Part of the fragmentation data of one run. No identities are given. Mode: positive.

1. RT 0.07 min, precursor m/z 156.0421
55.0712 4
72.9374 61
73.9378 5
74.0967 18
90.9476 30
113.9636 76
114.9642 7
115.9639 19
131.9743 36
132.9753 5
156.0421 100

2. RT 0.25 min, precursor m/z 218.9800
62.9820 26
80.9480 6
82.9449 100
86.9930 11
90.9766 24
159.0504 97
177.0609 69

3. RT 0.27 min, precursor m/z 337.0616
62.9821 4
72.0810 2
132.0031 18
134.0189 1
138.0524 9
146.0186 7
160.0344 4
164.0291 4
175.0453 10
178.0088 6
182.0417 2
189.0607 2
203.0764 17
204.0242 29
217.0559 7
221.0540 2
221.0874 7
233.0508 6
235.0664 2
247.0667 8
261.0452 3
265.0638 2
279.0558 17
293.0707 1
337.0614 100

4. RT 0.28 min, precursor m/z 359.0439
62.9821 9
96.9216 3
132.0030 10
134.0188 5
138.0524 5
146.0185 4
160.0346 3
191.0397 3
199.9903 20
204.0242 16
226.0060 4
255.0324 7
257.0481 8
269.0479 55
270.0514 2
287.0585 17
301.0380 11
315.0537 5
359.0434 100

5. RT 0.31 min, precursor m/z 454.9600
80.9479 48
81.9737 4
96.9215 16
225.0548 6
243.0649 5
287.0551 5
331.0440 21
381.0241 7
396.9901 100
397.9935 6
418.9824 40

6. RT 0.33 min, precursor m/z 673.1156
199.9906 12
204.0240 10
279.0555 4
315.0793 82
337.0613 100
381.0255 40

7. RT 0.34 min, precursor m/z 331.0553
56.9652 40
72.9598 6
109.9914 6
125.1071 11
128.0020 5
130.0174 4
142.0175 8
144.0333 6
146.0122 5
164.0229 11
172.0280 7
181.0646 8
183.0442 4
197.0598 5
199.0388 4
199.0751 26
200.0230 5
201.0546 9
213.0551 6
217.0858 9
219.0656 4
225.0545 60
226.0573 4
231.0647 6
243.0650 58
245.0442 4
251.0324 6
261.0753 14
269.0440 32
287.0544 91
288.0583 6
305.0652 24
331.0516 100

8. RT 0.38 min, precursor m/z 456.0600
56.9652 6
199.0754 7
225.0545 20
243.0650 23
269.0433 11
287.0545 46
305.0652 13
331.0446 100
337.0610 6
349.0542 5
359.0357 5

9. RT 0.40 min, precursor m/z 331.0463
56.9652 46
72.9600 7
109.9914 5
125.1072 11
128.0018 5
142.0174 8
144.0327 6
146.0125 6
156.0329 5
160.0281 4
164.0228 14
172.0279 8
179.0491 4
181.0641 9
183.0440 5
199.0751 24
200.0232 7
201.0541 9
213.0544 5
217.0858 10
225.0547 75
231.0648 6
243.0652 66
244.0684 4
251.0335 9
261.0759 12
269.0441 42
287.0546 100
288.0581 6
305.0648 31
331.0493 74

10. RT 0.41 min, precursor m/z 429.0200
56.9652 5
136.0617 100
137.0657 13
225.0546 22
243.0651 22
261.0755 6
269.0439 15
287.0544 45
305.0650 14
331.0446 81
332.0476 6

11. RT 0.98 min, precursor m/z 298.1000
61.0110 13
136.0619 100
298.0961 6

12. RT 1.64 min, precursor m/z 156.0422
72.9376 48
73.9055 4
74.0967 23
90.9475 14
113.9637 48
114.9656 8
115.9641 11
130.0630 7
131.9744 27
150.9249 5
156.0421 100

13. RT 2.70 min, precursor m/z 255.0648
76.8846 6
93.9858 5
231.0534 10
255.0642 100

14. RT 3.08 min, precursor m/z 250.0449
87.9448 11
93.0922 13
201.9927 13
232.1692 29
250.0448 100

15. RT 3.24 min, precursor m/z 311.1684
83.0218 4
208.1307 18
251.1364 100
252.1402 7
311.1696 94

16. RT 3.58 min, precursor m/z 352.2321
111.1501 6
124.9609 4
170.0161 5
188.1229 5
249.1926 28
292.1995 100
293.2021 5
352.2324 90

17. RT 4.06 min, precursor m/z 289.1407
90.9765 36
94.8789 6
153.1582 6
160.0210 10
289.1399 100

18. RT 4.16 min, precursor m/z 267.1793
55.0673 2
83.0218 20
207.1466 21
267.1790 100

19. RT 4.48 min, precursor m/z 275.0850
144.0446 15
185.0709 100
186.0758 5
275.0844 57

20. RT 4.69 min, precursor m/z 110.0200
67.0546 20
72.9375 16
77.9989 8
81.0700 5
87.0041 100
96.0092 17

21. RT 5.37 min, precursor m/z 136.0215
51.0471 2
70.9421 4
81.0701 4
89.9324 3
91.0543 4
95.0856 5
107.0853 4
109.0642 3
109.0758 6
136.0214 100

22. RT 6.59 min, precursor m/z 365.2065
52.9085 1
62.9821 13
92.1205 1
116.9924 2
138.8992 2
140.9651 1
172.0467 6
209.0827 1
212.1942 1
225.0854 2
253.0807 9
347.1961 12
365.2064 100

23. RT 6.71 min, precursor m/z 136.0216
81.0695 3
86.8661 2
91.0546 3
109.0761 10
136.0215 100

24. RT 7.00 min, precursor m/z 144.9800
62.9294 20
103.9555 14
121.9661 100

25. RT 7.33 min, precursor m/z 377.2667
78.0493 5
123.9715 6
125.8705 6
291.3514 7
377.2659 100

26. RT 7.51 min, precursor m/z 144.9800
62.9294 19
103.9555 14
121.9661 100

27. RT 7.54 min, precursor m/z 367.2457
173.0112 9
174.9884 6
189.0051 15
201.1488 9
217.0359 7
303.1448 25
321.1556 9
328.7988 7
367.2458 100

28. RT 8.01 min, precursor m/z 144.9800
62.9294 20
103.9555 15
121.9660 100

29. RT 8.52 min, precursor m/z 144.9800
62.9294 20
103.9555 15
121.9661 100

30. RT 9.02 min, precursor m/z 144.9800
62.9294 21
103.9555 16
121.9660 100

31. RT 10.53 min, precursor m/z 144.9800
62.9295 19
103.9556 11
121.9660 100

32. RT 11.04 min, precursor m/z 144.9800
62.9294 14
103.9557 18
121.9661 100

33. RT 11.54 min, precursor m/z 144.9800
62.9294 17
103.9555 12
121.9660 100

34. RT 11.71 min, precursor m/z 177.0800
114.0543 5
134.0710 12
134.0824 4
135.0663 10
136.0507 7
177.0772 100

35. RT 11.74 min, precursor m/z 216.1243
77.9542 5
133.9295 6
134.0712 13
151.9406 11
174.1024 7
175.0976 6
216.1261 100

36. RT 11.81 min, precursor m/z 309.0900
204.0195 6
227.0354 12
228.0197 12
229.0146 10
268.0615 100
269.0640 6
309.0876 10

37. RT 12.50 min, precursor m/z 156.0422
72.9375 63
73.9377 7
74.0968 6
83.9297 5
90.9476 20
96.9376 8
102.9479 7
113.9636 73
114.9653 8
115.9640 24
130.0629 8
131.9741 25
132.9587 6
142.9670 9
156.0423 100

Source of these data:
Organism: Mus musculus
Instrument: Q Exactive
Method: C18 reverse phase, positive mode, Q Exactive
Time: day 64
Treatment: vehicle (borate-buffered saline)
Setting: normal light:dark cycle
Social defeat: yes
Latitude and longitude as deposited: 40.10 N, 107.25 W
Material: blood plasma
Strain: C57BL/6N
Data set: ONR Primary - plasma
